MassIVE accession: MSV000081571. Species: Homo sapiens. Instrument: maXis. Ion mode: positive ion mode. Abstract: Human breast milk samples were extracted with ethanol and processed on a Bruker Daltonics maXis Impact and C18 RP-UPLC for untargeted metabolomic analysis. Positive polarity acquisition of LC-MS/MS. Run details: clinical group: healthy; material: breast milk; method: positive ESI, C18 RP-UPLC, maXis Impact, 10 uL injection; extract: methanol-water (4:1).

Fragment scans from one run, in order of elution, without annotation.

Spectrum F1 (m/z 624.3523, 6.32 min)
234.0528=2
331.9571=2
337.2744=7
338.2815=2
393.9717=4
413.9739=2
475.9947=2
477.9891=7
540.0036=15
541.0089=3
558.0118=6
570.3154=3
622.0278=100

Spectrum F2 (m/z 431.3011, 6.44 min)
112.0282=14
112.9924=5
131.0015=29
149.0123=44
167.0214=55
168.0262=4
171.0195=3
183.1762=10
185.0337=9
203.1103=38
212.1156=5
223.0503=100
224.0594=5
239.1321=22
241.0599=4
257.1418=15
257.2125=19
275.1533=80
276.1590=5
293.1660=29
294.1933=41
294.6950=10
331.1811=71
332.1786=12
349.1900=66
350.1917=20
351.1909=4
367.2004=6

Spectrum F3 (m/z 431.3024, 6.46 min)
112.0279=16
131.0021=29
149.0121=37
167.0229=46
185.0329=8
203.1114=52
212.1166=11
223.0486=83
224.0509=9
225.0499=6
239.1368=12
241.0580=6
257.1442=23
257.2087=12
258.2156=5
275.1535=100
276.1606=20
277.1558=6
293.1638=47
294.1666=7
294.1951=26
294.6982=12
311.1692=7
331.1792=89
332.1787=12
349.1900=86
350.1892=11
367.1945=7

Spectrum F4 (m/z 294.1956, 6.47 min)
81.0719=4
84.0194=5
85.1019=4
95.0857=14
112.0248=6
131.0021=30
137.0167=4
149.0123=55
162.0901=5
167.0226=54
168.0253=5
175.0369=5
177.0471=4
181.0323=4
183.1749=4
185.0306=12
209.9844=4
223.0523=13
224.0505=5
239.1311=24
243.1296=6
257.1419=42
257.2147=8
257.2482=4
258.1407=6
275.1539=100
276.1567=20
277.1543=4

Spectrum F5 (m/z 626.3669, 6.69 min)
91.0524=4
154.0847=7
172.0993=5
233.0662=5
234.0521=12
281.1326=4
287.9446=5
309.0988=5
310.9187=4
323.2138=5
336.8425=4
339.2893=25
340.2970=5
383.4516=4
387.1028=5
475.2092=6
476.9850=5
478.0106=5
482.2697=5
533.6039=5
540.0482=5
541.0012=11
542.0045=5
559.0132=11
572.3270=6
622.0173=8
623.0322=100
624.0356=14

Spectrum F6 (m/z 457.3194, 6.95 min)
239.1320=13
240.1360=2
257.1441=25
258.1431=4
275.1530=100
276.1576=13
277.1591=3
277.1863=8
293.1636=48
294.1691=7
295.1633=3
311.1776=7

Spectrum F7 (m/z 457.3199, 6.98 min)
239.1301=9
257.1428=27
258.1500=3
275.1527=100
276.1562=8
293.1626=35
294.1661=3
311.1724=3

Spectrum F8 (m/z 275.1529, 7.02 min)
71.9514=2
107.0633=2
108.0456=2
146.9923=2
147.0961=3
166.0727=2
172.1098=2
187.0609=2
197.0211=2
202.0527=2
205.0851=2
205.1182=2
211.0610=2
212.2385=2
221.1188=2
223.1001=2
229.1160=2
231.0920=2
239.1321=20
240.1297=3
242.0834=2
245.8508=2
247.1104=2
256.2748=2
257.1478=28
258.1435=3
259.1541=4
275.1523=100

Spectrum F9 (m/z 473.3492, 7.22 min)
95.0852=5
98.9748=3
112.0293=14
131.0015=16
149.0125=28
167.0229=27
185.0312=5
211.2044=4
217.1269=40
223.0481=79
226.1324=6
227.0409=3
267.1636=16
285.1707=35
285.2384=16
286.1786=5
303.1848=100
304.1877=11
305.1878=4
321.1964=16
322.2279=35
322.7313=19
323.2328=9
341.1981=3
359.2102=55
360.2166=10
377.2220=46
378.2274=8

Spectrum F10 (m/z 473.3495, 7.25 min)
95.0870=5
112.0295=18
131.0008=15
149.0143=26
167.0219=48
185.0349=13
211.2098=8
217.1259=36
223.0505=64
241.0627=7
267.1654=19
268.1651=6
285.1729=36
285.2446=12
303.1836=100
304.1915=13
321.2009=17
322.2311=24
322.7285=8
323.2375=6
331.2520=4
331.7337=5
341.1975=4
359.2115=56
360.2093=8
377.2199=43
378.2296=13
473.3465=9

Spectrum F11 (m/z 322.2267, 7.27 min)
95.0858=14
98.1064=5
112.9924=8
131.0004=23
146.9957=4
149.0141=13
163.1123=4
164.9997=4
167.0263=19
171.0107=4
179.0098=4
189.0318=5
205.0357=5
215.0090=5
216.8846=6
223.0436=13
229.2212=5
251.1076=4
255.0801=4
261.1379=5
265.1440=6
267.1661=16
285.1725=19
285.2441=7
286.1942=5
290.1617=4
303.1845=100
304.1857=6

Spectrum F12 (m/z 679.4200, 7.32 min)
130.9976=3
184.0732=6
267.1606=17
268.1638=7
285.1755=21
286.1728=5
303.1844=100
304.1932=9
321.1966=20
341.2061=20
341.7016=3
357.2276=3
359.2099=41
360.2153=5
365.1270=4
375.2514=12
376.2582=4
377.1743=6
377.2184=14
378.2357=3
396.1973=3
413.1998=3
492.3186=3
551.4002=5
569.4068=19
570.4183=4
587.4095=7
622.0226=5

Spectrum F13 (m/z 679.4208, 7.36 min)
135.0128=7
184.0756=32
229.0480=7
267.1614=12
285.1731=27
286.1703=11
303.1861=100
315.1703=12
321.1928=20
323.1662=8
337.2034=13
340.0195=7
341.1966=18
351.2457=8
359.2103=44
360.2268=12
365.1335=10
373.1182=10
375.2487=11
376.2536=7
377.1855=7
377.2198=15
381.3303=8
411.2551=7
422.3283=7
569.4003=24
587.4222=10
609.9719=7

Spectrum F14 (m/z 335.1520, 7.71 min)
116.9846=9
131.0043=14
140.9867=24
141.9905=11
142.9778=10
148.9898=10
151.0077=10
153.9923=11
156.9792=16
157.0145=17
163.0039=13
165.0074=14
169.0126=9
170.9714=9
170.9939=16
172.9925=13
174.9915=14
175.0190=11
176.9948=13
185.0087=24
188.0121=10
189.0051=20
193.0248=12
203.0235=11
213.0933=13
317.1808=100
318.1782=17
333.1570=19

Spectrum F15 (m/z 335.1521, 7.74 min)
106.0358=17
126.9855=14
131.0037=17
140.9814=22
150.0680=17
150.0827=16
155.0024=24
156.9956=25
157.0143=33
161.0081=25
163.0069=24
163.9851=14
165.0031=14
167.0073=14
170.9976=26
174.9874=18
178.9829=18
181.0144=18
182.9959=20
185.0107=46
189.0066=37
191.0392=23
199.0276=20
213.0328=14
225.0402=24
245.1028=14
317.1809=100
318.1799=25

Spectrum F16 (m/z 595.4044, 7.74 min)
163.1445=3
265.2542=3
301.2017=4
313.2733=4
317.1794=54
318.1812=12
335.1906=100
336.1935=23
337.1914=2
339.1739=2
339.2926=8
340.2884=2
353.1950=3
358.1982=3
577.5164=4

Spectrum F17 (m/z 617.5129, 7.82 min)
95.0833=8
184.0734=25
209.0641=9
243.0857=8
264.2703=8
267.9439=10
289.9426=9
313.2769=9
335.1866=29
336.3251=10
337.1112=15
337.1955=9
377.1805=23
378.1840=8
379.0386=8
380.2006=9
389.0861=9
399.1958=9
445.2299=9
477.9935=8
516.0308=8
523.0723=8
539.9990=34
558.0038=19
573.3837=12
581.2781=11
596.3433=9
617.5112=100

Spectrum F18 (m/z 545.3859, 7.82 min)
156.9824=4
184.0778=7
215.0204=5
238.1160=6
243.0174=5
292.1916=4
298.1379=4
303.1816=8
315.1710=4
317.1804=51
318.1797=27
335.1885=100
336.1978=15
337.1661=5
337.2273=7
404.9603=5
407.9124=4
499.2045=5

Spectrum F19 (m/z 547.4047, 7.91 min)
293.1794=30
294.1792=2
311.1899=100
311.2990=2
312.1912=12
313.1855=3
313.2322=3
329.2001=98
329.2485=2
330.2068=16
331.1989=3
332.2139=3
333.1998=3
421.3219=2

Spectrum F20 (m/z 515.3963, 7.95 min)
112.0285=10
131.0019=25
149.0148=22
167.0228=38
212.1339=8
223.0495=63
224.0579=8
231.1435=29
240.1488=26
295.1926=16
313.2054=49
313.2736=24
314.2099=19
322.2382=5
331.2175=100
332.2176=25
349.2302=19
350.2569=89
350.7592=44
351.2600=14
359.2620=5
359.7770=5
369.2400=7
387.2414=53
388.2479=9
405.2546=38
406.2567=5
423.2576=6

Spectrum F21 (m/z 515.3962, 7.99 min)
105.0427=6
112.0282=11
121.0328=7
131.0019=27
149.0121=20
157.1619=6
167.0263=28
223.0501=90
224.0469=7
231.1420=71
240.1519=9
241.0613=10
295.1977=17
296.1936=9
313.2054=45
313.2714=21
314.2047=6
314.2812=8
331.2156=100
332.2142=17
349.2292=11
350.2581=98
350.7573=30
351.2645=8
360.2627=6
387.2404=54
388.2502=11
405.2473=32

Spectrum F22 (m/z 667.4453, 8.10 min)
153.0229=7
169.0192=6
170.9921=13
171.0342=8
185.0091=8
189.0048=22
191.0021=5
193.0530=5
203.0233=13
204.0192=5
225.0432=16
229.0381=6
231.0317=5
239.0618=19
245.0521=5
255.0721=11
265.0819=6
281.0955=5
313.2739=5
333.1557=8
335.1626=33
336.1691=10
337.1020=5
337.1668=100
338.1722=25
339.1620=39
352.1739=6
353.1738=10

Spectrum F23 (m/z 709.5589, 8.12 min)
184.0753=8
353.2666=39
354.2695=7
355.2711=2
379.2828=100
380.2845=22
381.2848=2

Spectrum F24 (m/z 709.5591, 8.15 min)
184.0735=13
337.1689=5
353.2673=30
354.2728=6
369.2130=3
379.2829=100
380.2846=18
381.2848=4

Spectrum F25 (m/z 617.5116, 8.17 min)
165.0212=8
174.9930=6
185.0092=8
189.0089=10
190.9989=11
203.0230=12
205.0275=6
227.0363=5
231.0326=6
239.0638=6
264.2663=7
274.1062=6
297.1104=8
313.2712=7
333.1551=8
334.1714=16
335.1677=54
336.1649=11
337.1671=55
337.2071=6
338.1679=8
339.1646=13
339.2875=12
352.1797=5
353.1769=12
354.1753=6
540.0016=14
617.5110=100

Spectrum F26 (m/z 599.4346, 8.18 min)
319.1946=32
320.1988=6
321.2253=3
337.2053=100
338.2081=26
339.2378=3
355.2152=23
356.2172=7
357.2253=3

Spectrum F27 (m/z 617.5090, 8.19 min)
111.1169=8
174.9826=8
185.0232=7
189.0062=20
191.0002=9
199.0292=10
205.0208=7
241.0531=10
243.0486=10
265.2681=7
267.0889=7
291.1057=8
295.1056=11
313.2726=15
334.1631=22
335.1681=73
336.1596=8
337.1693=52
337.2101=11
338.1725=12
339.1587=9
352.1838=13
353.1793=19
476.0016=9
477.9773=9
540.0025=25
558.0161=11
617.5121=100

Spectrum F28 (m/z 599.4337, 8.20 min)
111.0854=2
319.1970=26
320.1982=5
337.2059=100
338.2104=10
339.2054=4
355.2151=14
356.2184=3

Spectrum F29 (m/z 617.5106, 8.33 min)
117.0709=10
131.0026=11
174.0721=11
205.0159=16
264.2675=10
274.9290=12
279.0430=12
305.2430=12
313.2789=10
337.1071=9
339.2838=10
345.2089=12
346.9272=12
361.2675=23
365.1242=10
391.9767=13
394.0007=11
409.2801=11
413.7434=12
442.9288=9
455.9861=14
459.0091=13
475.9940=16
477.9803=12
540.0062=22
574.2065=16
604.6044=15
617.5163=100

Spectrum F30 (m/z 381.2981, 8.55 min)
131.0007=34
139.0066=16
140.9880=17
143.0014=25
145.0149=13
149.0121=18
153.0217=27
157.0168=23
161.0121=15
169.0144=11
170.9966=42
174.9908=47
176.9888=31
181.0514=17
183.0308=11
184.9875=15
185.0115=84
189.0072=100
191.0027=45
199.0284=38
201.0212=21
203.0212=44
205.0169=19
209.0828=16
213.0457=11
217.0389=11
237.1140=11
335.1532=11

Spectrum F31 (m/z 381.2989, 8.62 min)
116.9847=18
131.0013=30
140.9824=18
142.9925=17
149.0141=26
155.0191=21
157.0149=28
167.0381=25
169.0258=17
170.9952=43
171.0312=27
172.9965=21
174.9921=67
176.9863=28
181.0544=28
185.0122=75
187.0083=26
189.0057=100
191.0022=24
195.0693=18
199.0261=49
203.0242=44
205.0138=22
213.0426=18
225.0428=19
229.0352=18
337.1757=19
381.2974=47

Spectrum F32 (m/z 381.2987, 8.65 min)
116.9840=13
131.0016=37
140.9829=28
143.0000=22
145.0162=29
149.0090=25
153.0220=28
155.0193=12
157.0188=15
161.0121=20
169.0172=18
169.0313=19
170.9964=55
174.9897=40
175.9919=14
181.0564=28
183.0322=17
185.0094=53
185.0518=13
187.0066=23
189.0051=100
191.0058=32
195.0664=15
199.0063=13
199.0215=18
203.0209=23
217.0370=13
381.2947=17

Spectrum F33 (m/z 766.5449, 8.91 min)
111.1214=5
120.9665=12
146.0032=5
164.0089=7
165.1638=5
184.0723=100
185.0806=6
186.0708=5
203.1826=11
265.2560=7
267.2729=5
269.2379=8
339.2926=9
341.3072=10
342.3063=5
361.2868=6
464.2440=5
467.4106=6
468.4154=9
549.4808=6
603.5393=7
604.5421=5
625.5200=46
626.5157=14
627.5327=33
628.5404=9
724.4828=7
763.6224=4

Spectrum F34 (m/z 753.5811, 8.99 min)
86.0956=7
146.9841=18
155.0122=6
184.0740=100
186.0739=6
245.1398=7
266.2884=13
279.2672=13
303.9513=8
306.2832=9
313.2883=6
363.2888=9
364.2619=14
389.3031=34
390.3056=18
391.3162=6
420.2791=6
568.4875=8
570.5165=41
571.5295=28
573.5074=8
576.5006=6
611.5339=7
613.5060=6
694.5129=49
695.5064=16
696.5276=18
753.5892=26

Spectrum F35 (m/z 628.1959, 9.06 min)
190.1291=8
200.0081=7
223.0647=57
224.0615=15
225.0459=46
229.0175=7
268.9776=8
281.0540=14
285.0105=49
286.0123=13
287.0128=10
299.0621=87
300.0628=10
301.0615=13
303.0266=14
304.0180=10
341.0223=11
355.0703=100
356.0734=26
357.0699=18
358.0729=9
359.0278=35
371.1031=18
372.1048=9
373.0801=16
373.0947=18
429.0880=17
430.0815=7

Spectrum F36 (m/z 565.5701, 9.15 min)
93.0704=6
135.0852=5
159.1146=4
184.0743=7
185.0770=6
185.1350=5
201.0221=4
203.0294=5
207.1426=4
244.0031=4
281.3006=16
282.2812=89
283.2836=24
299.3067=23
309.3327=17
310.3111=100
311.3123=17
327.3387=18
328.3383=7
338.2726=4
339.0839=4
362.0111=4
513.2440=4
554.3801=4
563.3804=6

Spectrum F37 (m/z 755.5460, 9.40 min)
119.0839=2
129.0595=3
135.1187=2
146.9841=2
157.1186=3
175.1382=3
184.0742=100
185.0738=4
204.1820=3
331.2084=4
361.2740=16
362.2829=4
389.2571=5
389.3114=4
390.3094=3
447.3003=2
505.3345=3
506.3451=2
563.3807=3
570.5096=3
571.5295=3
571.5822=2
617.5212=3
621.4142=2
694.5163=3
696.5241=2
753.5914=4

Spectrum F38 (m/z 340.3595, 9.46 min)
88.0737=5
97.0977=4
165.1291=5
175.0880=6
177.1615=6
215.0895=7
256.2660=13
284.2894=7
338.3381=4
340.3571=100

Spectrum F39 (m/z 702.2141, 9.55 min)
167.0569=18
184.0748=46
223.0636=63
224.0661=7
225.0421=35
267.0054=12
279.2712=8
281.0530=21
285.0115=41
286.0074=11
297.0798=7
299.0609=67
300.0605=11
339.2894=24
341.0186=18
355.0724=100
356.0716=33
357.0706=23
359.0323=52
360.0313=15
361.0297=10
371.1039=20
372.1035=13
373.0920=9
374.0842=9
429.0883=17
430.0902=10
445.1211=9

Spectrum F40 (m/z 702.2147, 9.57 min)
167.0555=22
184.0743=38
207.0314=7
223.0647=32
224.0646=10
225.0410=16
226.0451=7
266.9978=9
281.0495=12
285.0108=23
299.0652=59
300.0636=10
301.0573=7
301.0783=5
304.0182=5
339.2884=22
341.0214=11
355.0703=100
356.0744=34
357.0684=16
359.0303=53
360.0308=25
371.1029=9
373.0798=10
374.0807=6
429.0869=9
430.0956=8
445.1239=6

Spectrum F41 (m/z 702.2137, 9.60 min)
167.0583=10
184.0732=79
185.0798=16
223.0635=37
225.0453=24
227.0258=11
266.2800=11
281.0521=11
285.0099=16
297.0835=11
299.0636=58
300.0598=16
301.0576=10
303.0247=12
337.2772=14
338.2812=10
339.2901=47
340.2961=10
355.0733=100
356.0706=30
357.0716=11
358.0749=10
359.0281=42
360.0274=13
371.0978=17
373.0821=11
429.0906=23
446.1223=9

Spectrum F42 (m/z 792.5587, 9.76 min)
91.0529=6
111.1160=5
115.0758=8
127.1125=4
137.1295=4
141.0688=5
141.1290=5
177.1665=6
184.0725=36
185.0777=15
196.1234=6
264.2373=7
310.3134=4
317.2585=4
342.3098=4
367.2696=5
368.2787=4
385.2687=6
425.3109=7
483.3202=5
603.5457=9
604.5403=18
605.5432=10
635.3826=4
651.5319=100
652.5298=22
653.5403=8
732.4853=4

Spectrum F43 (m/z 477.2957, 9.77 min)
91.0542=17
115.9769=13
133.1067=13
171.0076=21
231.0647=12
247.0063=18
251.0578=46
253.0436=100
256.2628=54
299.0849=13
307.1030=19
309.1037=40
310.1013=13
363.1733=30
365.1598=17
436.1300=14
475.2917=12
475.3985=12

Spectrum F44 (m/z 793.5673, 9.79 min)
117.0939=12
118.0518=6
145.1051=7
148.0836=5
159.1377=6
169.0977=9
175.1355=27
184.0769=6
215.1756=11
233.1724=6
234.1880=9
266.1915=5
310.2384=7
341.3074=11
344.3087=6
354.2769=10
355.2814=7
385.2701=8
439.2261=6
508.3602=5
604.5333=6
605.5570=6
606.6284=7
651.5354=100
652.5416=24
653.5323=12
654.5484=5
745.5090=5

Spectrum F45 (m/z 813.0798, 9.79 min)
117.0915=22
125.0007=6
157.1244=7
173.1247=14
175.1378=14
184.0755=100
185.0783=12
186.0809=6
207.9999=7
233.1759=16
273.1621=7
313.1956=12
331.2090=14
389.2559=18
390.2531=7
435.2372=6
447.2961=31
449.3122=6
504.3457=6
505.3308=10
563.3818=21
621.4296=13
622.4336=9
679.4628=13
737.4999=16
761.8188=6
778.5377=6
795.5608=13

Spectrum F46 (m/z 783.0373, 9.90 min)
87.0465=12
104.1093=8
115.0712=10
116.0801=11
117.0936=11
125.0048=7
159.1355=9
175.1344=34
184.0739=100
200.1183=7
203.1302=9
233.1872=12
267.1688=7
341.1880=8
359.2063=13
417.2446=16
418.2449=7
475.2864=24
482.3730=7
531.3148=7
533.3409=16
589.3640=10
591.3843=20
592.3802=10
649.4189=23
650.4079=14
707.4395=10
765.4937=13

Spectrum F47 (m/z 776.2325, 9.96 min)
167.0559=11
184.0728=9
223.0652=29
225.0437=20
226.0475=7
268.9843=8
281.0546=13
282.0579=9
285.0114=27
286.0097=9
299.0642=72
300.0612=14
301.0549=9
303.0222=12
341.0188=10
355.0717=100
356.0709=52
357.0710=28
359.0279=61
360.0327=15
361.0300=7
371.1051=31
372.1045=9
373.0857=9
374.0851=11
429.0877=34
431.0863=12
445.1229=13

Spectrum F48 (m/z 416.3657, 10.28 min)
122.0728=5
150.0682=12
151.0762=100
152.0813=18
161.0951=2
163.1106=4
164.0790=2
177.0907=7
177.1390=2
183.1187=2
191.1069=11
192.1082=4
205.1235=7
416.3667=16

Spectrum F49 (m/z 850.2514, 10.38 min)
167.0586=14
223.0628=29
225.0429=11
267.0013=15
281.0495=11
282.0653=5
285.0126=19
286.0084=6
299.0631=35
300.0602=9
341.0192=16
355.0700=100
356.0731=34
357.0703=21
359.0297=41
360.0230=9
371.1015=34
372.1006=12
373.0789=9
374.0857=8
415.0395=9
429.0915=34
430.0903=11
431.0843=9
445.1195=7
446.1172=5
577.5275=6
601.5121=5

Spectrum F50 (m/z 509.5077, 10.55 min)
137.1415=9
149.1338=7
171.1103=6
185.1242=7
187.0281=7
213.0415=7
226.2118=9
226.8970=7
242.0558=7
253.2661=13
254.2482=87
255.1999=8
255.2520=18
256.2634=8
271.2731=11
280.8687=8
281.2948=8
282.2808=100
283.2833=17
284.2847=9
299.3022=12
310.3100=10
318.7951=11
336.8140=11
343.8231=10
387.3408=7
408.7875=11
447.3356=8

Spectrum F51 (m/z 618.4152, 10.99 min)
227.0173=12
243.0816=12
243.9413=11
247.2098=17
247.9468=15
272.9343=11
274.9499=18
290.0081=13
290.9294=12
291.2331=17
332.9409=23
352.9403=16
393.9949=30
413.9845=19
415.9794=14
455.9840=28
475.9915=66
477.9886=16
540.0075=100
558.0234=40
602.0211=11
